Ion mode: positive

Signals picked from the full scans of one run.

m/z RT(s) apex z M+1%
245.914 288 2.9e3 - -
282.903 289 4.4e3 - -
247.891 289 2.5e3 - -
353.156 290 2.9e3 - -
633.253 290 2.5e3 1 39
261.107 290 3.4e3 - -
309.131 291 6.4e3 - -
185.115 291 4.1e3 - -
272.933 292 1.1e4 - -
255.157 292 4.7e3 - -
229.142 292 2.4e3 - -
249.918 292 2.6e3 - -
350.127 293 5.2e3 - -
219.896 293 4.5e3 - -
245.917 293 2.8e3 - -
204.890 294 2.4e3 - -
171.140 294 3.3e3 - -
260.925 294 3.2e3 - -
171.993 294 4.1e3 - -
90.526 295 5.2e3 - -
257.979 295 5.0e3 - -
229.139 295 2.7e3 - -
318.300 296 3.9e3 - -
176.971 296 3.3e3 - -
282.907 297 5.0e3 - -
260.922 297 2.9e3 - -
158.961 297 9.1e3 - -
344.218 298 4.4e3 - -
245.080 299 5.4e3 - -
614.182 299 4.6e3 1 38
149.021 299 2.5e3 - -
358.226 299 2.9e3 - -
385.305 299 8.4e3 1 22
288.291 299 7.3e3 1 22
257.975 300 5.1e3 1 22
129.979 300 3.6e3 - -
280.098 301 6.9e3 - -
192.942 301 4.0e3 - -
239.966 301 1.2e4 - -
126.989 301 5.0e3 - -
272.257 302 8.3e3 1 20
254.246 302 4.8e3 - -
219.896 302 4.0e3 - -
245.914 302 2.7e3 - -
247.894 302 2.5e3 - -
215.921 302 2.5e3 - -
260.238 303 3.0e3 - -
198.938 303 6.0e3 1 21
177.952 303 2.4e3 - -
200.236 304 1.1e4 1 14
168.023 304 3.2e3 - -
147.035 305 3.0e3 - -
217.104 305 2.5e3 - -
82.014 305 4.7e3 - -
169.977 305 2.7e3 - -
443.233 306 6.7e3 1 29
260.925 306 3.1e3 - -
215.158 306 1.1e4 - -
491.228 306 5.0e3 1 26
318.106 306 4.7e3 - -
535.206 307 3.8e3 1 23
282.907 307 4.9e3 - -
237.002 307 2.9e3 - -
282.903 308 4.5e3 - -
177.955 309 2.4e3 - -
184.003 309 1.2e4 - -
272.936 309 1.0e4 - -
761.589 309 2.5e3 - -
350.987 310 4.2e3 - -
327.008 310 2.9e3 - -
214.252 310 8.5e3 1 13
348.213 310 4.2e3 - -
177.953 310 2.9e3 - -
329.001 310 2.7e3 - -
250.997 310 2.5e3 - -
215.921 310 2.5e3 - -
348.990 310 4.1e3 - -
350.121 310 2.7e3 - -
249.918 311 2.6e3 - -
217.107 311 2.5e3 - -
419.239 311 4.0e3 - -
520.347 312 2.5e3 - -
282.907 312 4.8e3 - -
256.299 312 5.9e3 - -
177.955 312 2.4e3 - -
288.287 312 3.9e3 - -
257.975 313 5.0e3 - -
229.142 313 2.9e3 - -
245.914 313 2.7e3 - -
90.526 313 5.2e3 - -
228.270 313 4.3e3 - -
282.903 314 4.8e3 - -
228.267 314 4.5e3 - -
169.975 314 2.6e3 - -
344.281 314 6.0e3 1 20
216.950 315 3.6e3 - -
238.216 316 4.7e3 - -
249.918 318 2.4e3 - -
225.914 318 2.6e3 - -
257.979 318 4.6e3 - -
229.142 318 2.7e3 - -
174.127 319 5.8e3 - -
280.263 320 2.8e3 - -
209.190 320 4.8e3 1 20
242.282 320 2.7e3 - -
168.026 321 3.6e3 - -
771.369 321 1.1e4 1 43
324.235 321 6.7e3 1 23
90.526 321 5.3e3 - -
375.399 321 4.4e3 - -
358.196 321 3.2e3 - -
324.238 321 6.5e3 - -
272.933 324 1.0e4 - -
282.907 324 4.8e3 - -
112.978 324 1.3e4 - -
167.549 324 3.3e3 - -
453.169 325 6.9e3 1 25
370.356 325 2.7e3 - -
415.210 325 6.6e3 - -
514.315 325 3.9e3 1 33
627.532 325 3.8e3 - -
115.962 326 3.4e3 - -
238.109 327 1.1e4 2 28
325.139 327 4.9e3 - -
362.173 327 4.8e3 - -
154.004 327 3.3e3 - -
521.216 327 2.6e3 1 30
307.127 327 4.3e3 - -
159.077 327 4.2e3 - -
168.028 327 3.2e3 - -
482.319 328 2.7e3 1 29
282.903 328 4.6e3 - -
168.023 328 3.2e3 - -
301.133 328 3.0e3 - -
288.200 329 9.0e3 1 17
337.233 329 1.2e4 1 18
395.325 329 4.7e3 - -
293.208 330 1.1e4 1 19
370.294 330 3.9e3 - -
256.954 330 3.8e3 - -
435.319 330 2.9e3 - -
249.918 330 2.5e3 - -
457.230 330 8.7e3 - -
149.081 330 2.9e3 - -
188.919 331 1.0e4 - -
231.910 331 7.8e3 - -
345.883 331 7.6e3 - -
280.098 331 6.7e3 - -
77.039 331 3.4e3 - -
192.945 331 3.2e3 - -
135.119 331 2.4e3 - -
311.147 331 2.8e3 - -
126.102 331 2.7e3 - -
539.208 331 1.1e4 1 24
310.235 331 3.5e3 - -
229.139 332 2.8e3 - -
381.259 332 7.0e3 1 21
257.975 333 4.6e3 - -
425.287 333 2.6e3 1 25
258.278 333 4.3e3 - -
154.004 333 3.3e3 - -
274.965 333 2.4e3 - -
249.915 333 2.7e3 - -
236.999 333 2.5e3 - -
318.300 334 4.6e3 1 20
229.142 334 2.7e3 - -
288.197 334 1.1e4 1 19
327.008 335 3.3e3 - -
225.908 335 2.8e3 - -
169.976 335 2.8e3 - -
370.357 335 3.5e3 - -
455.383 336 1.3e4 1 25
256.951 336 3.4e3 - -
175.131 337 6.5e3 - -
375.211 337 3.1e3 - -
217.104 337 2.9e3 - -
508.239 337 2.6e3 1 46
147.035 337 2.6e3 - -
382.315 337 8.8e3 - -
321.131 337 4.6e3 1 20
245.914 337 2.9e3 - -
627.531 338 3.7e3 - -
245.192 338 2.5e3 - -
319.157 339 3.9e3 1 20
342.173 339 3.1e3 - -
264.201 339 7.1e3 1 12
245.189 339 2.9e3 - -
303.193 339 2.6e3 - -
282.903 339 4.4e3 - -
229.139 340 3.0e3 - -
760.583 340 4.9e3 1 43
261.110 340 2.8e3 - -
384.293 341 2.9e3 1 26
350.253 341 6.1e3 1 24
256.954 341 4.0e3 - -
149.081 341 2.7e3 - -
446.308 341 2.5e3 - -
282.907 342 5.3e3 - -
370.352 342 3.7e3 - -
446.315 342 2.4e3 - -
